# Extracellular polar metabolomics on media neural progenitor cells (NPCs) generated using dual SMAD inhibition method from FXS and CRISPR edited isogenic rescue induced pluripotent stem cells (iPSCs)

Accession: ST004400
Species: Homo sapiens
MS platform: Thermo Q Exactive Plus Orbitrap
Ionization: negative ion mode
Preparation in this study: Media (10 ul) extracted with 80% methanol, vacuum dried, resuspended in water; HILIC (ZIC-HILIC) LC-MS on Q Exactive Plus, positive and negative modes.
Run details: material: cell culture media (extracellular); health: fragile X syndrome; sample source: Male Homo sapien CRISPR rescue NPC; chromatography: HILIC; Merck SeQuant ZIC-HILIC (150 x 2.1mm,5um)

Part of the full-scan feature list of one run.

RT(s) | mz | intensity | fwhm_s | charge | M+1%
248 | 120.995 | 4.1e5 | 49 | - | -
248 | 135.030 | 4.1e5 | 57 | - | -
248 | 150.030 | 3.6e5 | 19 | - | -
248 | 138.030 | 2.8e5 | 16 | - | -
248 | 89.013 | 2.5e5 | 46 | - | -
248 | 158.071 | 2.3e5 | 59 | - | -
248 | 174.066 | 2.2e5 | 53 | - | -
248 | 147.030 | 1.9e5 | 16 | - | -
248 | 172.070 | 1.8e5 | 19 | - | -
248 | 188.093 | 1.5e5 | 24 | - | -
248 | 94.040 | 1.5e5 | 9 | - | -
248 | 155.035 | 1.4e5 | 42 | - | -
248 | 176.082 | 1.4e5 | 40 | - | -
248 | 104.024 | 1.4e5 | 9 | - | -
248 | 182.046 | 1.3e5 | 44 | - | -
248 | 190.061 | 1.3e5 | 10 | - | -
248 | 201.089 | 1.2e5 | 12 | - | -
248 | 137.071 | 1.2e5 | 52 | - | -
248 | 115.029 | 1.2e5 | 29 | - | -
248 | 178.072 | 1.1e5 | 40 | - | -
248 | 218.068 | 1.1e5 | 22 | - | -
248 | 126.018 | 1.1e5 | 46 | - | -
248 | 84.019 | 1.1e5 | 10 | - | -
248 | 215.093 | 1.1e5 | 42 | - | -
248 | 186.041 | 9.8e4 | 7 | - | -
248 | 187.073 | 9.0e4 | 13 | - | -
248 | 149.082 | 8.3e4 | 7 | - | -
248 | 187.098 | 8.0e4 | 24 | - | -
248 | 168.040 | 7.4e4 | 10 | - | -
248 | 140.071 | 7.2e4 | 20 | - | -
248 | 127.014 | 7.2e4 | 6 | - | -
249 | 150.066 | 8.2e5 | 40 | - | -
249 | 138.066 | 4.4e5 | 42 | - | -
249 | 110.023 | 3.5e5 | 112 | - | -
249 | 76.003 | 3.3e5 | 9 | - | -
249 | 161.082 | 3.2e5 | 16 | - | -
249 | 96.055 | 3.0e5 | 40 | - | -
249 | 119.060 | 2.7e5 | 42 | - | -
249 | 97.039 | 2.5e5 | 19 | - | -
249 | 113.034 | 1.8e5 | 19 | - | -
